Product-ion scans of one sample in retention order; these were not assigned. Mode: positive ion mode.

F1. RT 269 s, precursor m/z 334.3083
{98.984, 27}
{111.047, 114}
{128.955, 61}
{256.960, 87}
{299.223, 140}
{334.306, 999}

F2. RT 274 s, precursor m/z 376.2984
{234.917, 15}
{256.879, 12}
{256.966, 153}
{274.972, 25}
{290.178, 17}
{316.905, 40}
{341.261, 18}
{341.307, 49}
{359.310, 23}
{374.274, 29}
{376.302, 999}

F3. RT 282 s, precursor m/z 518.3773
{159.065, 205}
{305.133, 81}
{361.192, 316}
{361.208, 78}
{381.298, 261}
{417.253, 362}
{473.316, 922}
{501.343, 153}
{518.379, 999}

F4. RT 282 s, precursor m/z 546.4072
{74.097, 109}
{88.115, 10}
{133.089, 11}
{229.081, 5}
{284.322, 41}
{369.294, 20}
{403.227, 12}
{445.203, 22}
{529.368, 75}
{546.405, 999}

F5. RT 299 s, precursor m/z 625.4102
{105.070, 179}
{339.289, 10}
{501.315, 11}
{519.332, 28}
{607.382, 11}
{607.408, 15}
{625.409, 999}

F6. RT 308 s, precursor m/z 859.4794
{441.307, 13}
{457.203, 27}
{475.216, 15}
{503.186, 328}
{521.206, 32}
{599.508, 16}
{799.464, 19}
{859.483, 999}

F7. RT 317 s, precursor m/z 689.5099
{163.107, 7}
{184.072, 126}
{298.350, 8}
{615.497, 9}
{633.353, 9}
{689.511, 999}

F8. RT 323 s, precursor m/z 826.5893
{146.986, 6}
{184.073, 37}
{621.540, 8}
{641.505, 11}
{642.449, 7}
{643.463, 27}
{643.525, 124}
{699.542, 9}
{741.530, 6}
{765.053, 6}
{766.456, 24}
{766.709, 6}
{767.460, 8}
{767.512, 119}
{767.578, 9}
{808.583, 11}
{826.591, 999}

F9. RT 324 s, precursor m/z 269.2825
{57.070, 91}
{57.077, 182}
{69.072, 999}
{83.087, 822}
{104.992, 246}
{135.114, 279}
{153.161, 149}
{166.953, 544}
{184.964, 164}
{194.956, 840}
{210.929, 349}
{227.143, 725}

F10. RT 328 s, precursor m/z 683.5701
{494.489, 45}
{500.502, 168}
{624.492, 357}
{683.566, 999}

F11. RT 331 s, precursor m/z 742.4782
{162.954, 34}
{184.071, 31}
{521.454, 7}
{523.396, 12}
{543.430, 10}
{559.471, 16}
{601.525, 10}
{683.402, 165}
{683.449, 23}
{742.476, 999}

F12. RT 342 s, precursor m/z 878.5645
{184.074, 83}
{313.276, 20}
{518.490, 38}
{536.504, 78}
{601.519, 489}
{695.494, 50}
{819.476, 53}
{820.517, 40}
{860.607, 115}
{861.546, 81}
{878.567, 999}

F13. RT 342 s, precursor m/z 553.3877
{313.182, 234}
{441.220, 28}
{497.279, 506}
{553.391, 999}

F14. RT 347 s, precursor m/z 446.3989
{187.121, 34}
{282.314, 197}
{324.323, 114}
{428.386, 306}
{446.401, 999}

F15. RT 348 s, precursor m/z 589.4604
{59.062, 169}
{426.325, 10}
{589.459, 999}

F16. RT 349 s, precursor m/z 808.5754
{184.073, 108}
{222.091, 13}
{262.053, 12}
{354.130, 14}
{537.341, 19}
{543.497, 11}
{550.350, 19}
{619.474, 49}
{621.435, 13}
{623.501, 14}
{625.514, 56}
{627.528, 12}
{649.460, 13}
{650.441, 40}
{666.476, 16}
{667.493, 13}
{667.536, 11}
{725.555, 15}
{726.567, 99}
{749.505, 85}
{805.939, 14}
{808.576, 999}

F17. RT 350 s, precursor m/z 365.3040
{55.057, 16}
{67.056, 28}
{69.073, 21}
{81.073, 6}
{88.113, 37}
{95.084, 28}
{105.069, 7}
{107.084, 7}
{109.099, 7}
{119.083, 8}
{151.102, 17}
{162.949, 9}
{180.971, 10}
{185.039, 19}
{203.052, 23}
{273.256, 26}
{291.271, 30}
{305.244, 6}
{347.234, 7}
{348.171, 20}
{365.303, 999}

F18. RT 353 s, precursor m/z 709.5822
{496.502, 21}
{520.506, 13}
{526.517, 153}
{650.507, 284}
{707.302, 12}
{709.582, 999}

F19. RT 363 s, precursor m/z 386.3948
{85.067, 19}
{282.315, 165}
{284.331, 296}
{296.332, 40}
{300.325, 200}
{368.349, 36}
{368.388, 397}
{369.350, 112}
{369.391, 25}
{386.398, 999}

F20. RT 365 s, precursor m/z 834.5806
{184.073, 221}
{207.999, 12}
{222.088, 16}
{341.125, 12}
{563.357, 61}
{576.368, 15}
{627.526, 10}
{632.427, 12}
{645.486, 27}
{647.453, 70}
{649.516, 23}
{674.437, 11}
{675.442, 11}
{676.455, 54}
{692.448, 38}
{733.556, 9}
{747.490, 13}
{752.515, 15}
{752.590, 20}
{788.589, 11}
{834.585, 999}

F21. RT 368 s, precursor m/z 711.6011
{522.524, 34}
{528.532, 142}
{652.524, 299}
{711.597, 999}

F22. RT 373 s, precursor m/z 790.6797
{184.072, 260}
{605.542, 98}
{649.517, 341}
{732.552, 999}
{790.677, 523}

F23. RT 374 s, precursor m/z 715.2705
{184.073, 44}
{573.482, 102}
{574.489, 999}

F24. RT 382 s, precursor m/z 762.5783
{164.008, 29}
{184.072, 202}
{185.076, 68}
{186.077, 65}
{187.080, 17}
{577.518, 70}
{599.502, 37}
{621.484, 241}
{639.496, 13}
{719.462, 127}
{758.572, 22}
{762.581, 999}

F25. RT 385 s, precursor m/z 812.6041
{164.008, 40}
{184.072, 119}
{185.076, 49}
{186.077, 54}
{207.998, 21}
{605.547, 33}
{627.534, 146}
{649.518, 136}
{671.499, 476}
{689.510, 27}
{769.476, 311}
{812.595, 999}

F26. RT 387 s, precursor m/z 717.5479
{184.073, 857}
{575.502, 73}
{576.506, 999}

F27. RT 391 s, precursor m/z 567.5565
{59.062, 185}
{253.269, 16}
{254.249, 103}
{282.279, 129}
{284.304, 11}
{299.305, 23}
{509.508, 70}
{549.549, 88}
{567.555, 999}

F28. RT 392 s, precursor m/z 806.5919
{146.981, 108}
{601.517, 175}
{623.500, 862}
{747.492, 999}
{803.965, 48}

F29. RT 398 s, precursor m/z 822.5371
{162.955, 17}
{184.072, 107}
{639.474, 18}
{735.574, 26}
{756.547, 12}
{763.467, 190}
{822.541, 999}

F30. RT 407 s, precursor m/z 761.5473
{124.999, 75}
{184.072, 999}
{184.957, 54}
{185.074, 377}
{759.138, 128}

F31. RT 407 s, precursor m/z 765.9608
{125.000, 78}
{184.073, 585}
{185.076, 301}
{186.077, 62}
{339.290, 96}
{577.518, 134}
{580.537, 89}
{581.540, 45}
{583.532, 68}
{625.518, 999}
{761.590, 336}

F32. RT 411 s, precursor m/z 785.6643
{184.073, 999}
{185.076, 50}
{784.068, 65}

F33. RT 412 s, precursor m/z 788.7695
{125.000, 65}
{184.073, 999}
{185.075, 560}
{186.077, 313}
{786.070, 105}

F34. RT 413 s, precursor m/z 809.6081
{146.981, 131}
{184.073, 84}
{604.538, 198}
{625.515, 93}
{626.519, 699}
{749.509, 90}
{750.511, 999}
{806.973, 45}

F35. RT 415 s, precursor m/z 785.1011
{184.072, 999}
{185.076, 107}
{457.201, 66}
{458.208, 40}
{504.345, 127}
{505.345, 58}
{603.537, 233}
{604.540, 160}
{683.312, 50}
{782.506, 46}
{782.563, 41}

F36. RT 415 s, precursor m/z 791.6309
{184.072, 178}
{185.075, 93}
{186.076, 124}
{606.554, 87}
{650.522, 118}
{651.536, 999}

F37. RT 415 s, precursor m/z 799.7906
{184.073, 999}
{185.075, 130}
{198.089, 52}
{504.343, 67}
{740.477, 56}
{797.030, 42}

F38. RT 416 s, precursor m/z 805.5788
{184.072, 18}
{504.278, 19}
{504.346, 242}
{505.346, 30}
{603.537, 45}
{604.540, 17}
{664.446, 72}
{664.945, 21}
{666.277, 11}
{765.475, 26}
{802.962, 14}
{805.576, 999}

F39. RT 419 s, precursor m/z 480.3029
{265.253, 46}
{308.297, 87}
{339.289, 835}
{462.297, 177}
{480.308, 999}

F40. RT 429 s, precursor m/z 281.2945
{84.070, 10}
{97.076, 19}
{121.032, 10}
{122.032, 10}
{149.022, 110}
{150.026, 172}
{151.027, 207}
{205.086, 15}
{206.085, 11}
{207.090, 24}
{281.294, 999}

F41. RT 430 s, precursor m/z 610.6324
{59.062, 493}
{74.097, 402}
{255.233, 74}
{264.268, 43}
{281.297, 119}
{282.276, 197}
{283.264, 208}
{299.303, 177}
{534.524, 169}
{537.533, 999}
{550.339, 48}
{575.493, 98}

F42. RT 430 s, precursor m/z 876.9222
{340.393, 966}
{537.535, 123}
{876.923, 999}

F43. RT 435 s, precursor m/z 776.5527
{184.072, 999}
{185.076, 259}
{186.076, 100}
{198.088, 206}
{385.272, 383}
{392.293, 161}
{552.144, 41}
{579.530, 104}
{629.551, 373}
{635.553, 66}
{768.547, 48}
{768.603, 168}
{768.634, 42}
{769.612, 168}
{774.102, 65}
{774.230, 49}

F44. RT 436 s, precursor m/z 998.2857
{221.083, 20}
{223.064, 24}
{266.998, 17}
{281.050, 72}
{338.112, 62}
{341.020, 41}
{355.069, 182}
{359.027, 30}
{371.099, 296}
{429.091, 139}
{445.119, 144}
{503.105, 101}
{519.135, 12}
{963.255, 156}
{998.289, 999}

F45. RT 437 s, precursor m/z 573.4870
{69.070, 8}
{121.099, 10}
{135.114, 10}
{233.115, 11}
{263.236, 7}
{282.279, 66}
{309.278, 128}
{310.282, 168}
{311.255, 34}
{339.288, 8}
{415.339, 7}
{416.345, 35}
{556.500, 49}
{573.488, 999}

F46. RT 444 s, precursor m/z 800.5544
{162.956, 29}
{184.073, 316}
{185.075, 13}
{504.340, 15}
{579.531, 14}
{659.580, 22}
{741.484, 219}
{788.618, 17}
{789.622, 33}
{790.539, 19}
{790.625, 20}
{800.559, 999}

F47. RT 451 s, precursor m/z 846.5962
{653.553, 82}
{705.583, 589}
{788.617, 149}
{836.619, 45}
{846.602, 999}

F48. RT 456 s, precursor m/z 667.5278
{311.236, 33}
{339.287, 44}
{383.138, 39}
{439.202, 116}
{495.265, 305}
{498.274, 42}
{499.276, 31}
{551.328, 247}
{554.337, 29}
{555.338, 45}
{607.390, 617}
{610.401, 25}
{611.402, 77}
{667.520, 999}

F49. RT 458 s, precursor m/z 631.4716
{252.267, 24}
{253.272, 29}
{264.268, 314}
{265.271, 245}
{282.280, 58}
{283.283, 36}
{321.211, 17}
{341.304, 57}
{383.140, 18}
{439.207, 47}
{495.266, 61}
{601.609, 31}
{613.614, 74}
{631.469, 999}

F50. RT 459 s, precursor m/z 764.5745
{102.128, 251}
{184.073, 37}
{495.266, 29}
{551.329, 45}
{579.533, 26}
{607.391, 60}
{663.452, 186}
{764.573, 999}

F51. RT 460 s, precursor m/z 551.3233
{282.281, 36}
{327.077, 108}
{383.141, 193}
{439.203, 320}
{495.266, 761}
{551.328, 999}

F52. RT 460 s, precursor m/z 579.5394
{253.251, 18}
{281.293, 31}
{282.279, 118}
{299.307, 6}
{301.140, 17}
{309.328, 36}
{310.310, 137}
{327.331, 8}
{577.672, 6}
{579.534, 999}

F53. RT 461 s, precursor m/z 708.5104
{439.200, 31}
{495.265, 238}
{551.329, 261}
{565.569, 42}
{607.390, 302}
{648.554, 37}
{663.451, 717}
{708.511, 999}

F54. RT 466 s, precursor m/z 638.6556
{74.097, 44}
{337.274, 126}
{338.277, 212}
{339.287, 506}
{340.293, 699}
{341.295, 436}
{565.565, 118}
{603.526, 999}
{621.537, 200}
{638.655, 283}

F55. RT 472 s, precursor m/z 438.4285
{89.062, 31}
{195.133, 32}
{239.150, 42}
{282.317, 45}
{338.379, 573}
{368.389, 70}
{378.130, 66}
{396.422, 201}
{397.290, 54}
{403.325, 23}
{438.431, 999}

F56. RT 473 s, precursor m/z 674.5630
{282.038, 32}
{287.235, 18}
{301.252, 18}
{327.291, 107}
{337.281, 19}
{339.285, 88}
{351.286, 76}
{353.305, 183}
{361.277, 50}
{363.287, 99}
{365.306, 73}
{592.502, 351}
{639.531, 252}
{656.630, 40}
{657.539, 327}
{667.532, 404}
{674.573, 999}

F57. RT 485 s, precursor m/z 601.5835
{313.271, 105}
{328.289, 99}
{384.322, 53}
{494.565, 999}
{566.521, 389}

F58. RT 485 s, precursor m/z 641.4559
{339.290, 77}
{340.292, 220}
{341.295, 242}
{342.298, 115}
{604.538, 47}
{605.541, 41}
{606.544, 999}
{624.553, 60}

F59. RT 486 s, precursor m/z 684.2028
{147.064, 13}
{207.032, 20}
{221.084, 45}
{266.999, 27}
{281.050, 31}
{295.103, 15}
{341.018, 169}
{355.070, 138}
{359.027, 37}
{400.986, 17}
{429.088, 295}
{684.204, 999}

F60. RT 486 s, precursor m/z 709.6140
{88.112, 24}
{89.118, 8}
{311.251, 17}
{327.231, 13}
{349.346, 19}
{385.288, 8}
{423.382, 75}
{627.559, 8}
{643.527, 188}
{644.542, 11}
{649.532, 111}
{665.511, 37}
{709.612, 999}

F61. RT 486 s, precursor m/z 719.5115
{321.209, 468}
{339.220, 138}
{377.235, 54}
{659.492, 690}
{719.516, 999}

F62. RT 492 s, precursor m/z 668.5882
{283.262, 14}
{311.294, 22}
{339.289, 13}
{341.295, 6}
{365.304, 7}
{367.310, 6}
{595.604, 12}
{629.550, 7}
{631.562, 6}
{633.562, 23}
{650.644, 12}
{651.575, 6}
{668.596, 999}

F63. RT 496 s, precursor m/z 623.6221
{59.063, 143}
{297.332, 23}
{455.190, 19}
{511.238, 30}
{565.563, 125}
{581.546, 53}
{587.592, 21}
{605.550, 59}
{605.609, 213}
{605.634, 43}
{618.569, 11}
{618.603, 22}
{621.604, 22}
{623.620, 999}

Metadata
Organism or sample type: Homo sapiens
This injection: time: 24 h; strain: Huh7 Lok cell line; medium: delipidated serum DMEM; dose: 200 uM; genotype: non-target control; method: QTOF positive mode; material: cells; treatment: oleic acid
Project: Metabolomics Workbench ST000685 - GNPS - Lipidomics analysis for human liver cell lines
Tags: Metabolomics Workbench, ST000685, MS analysis
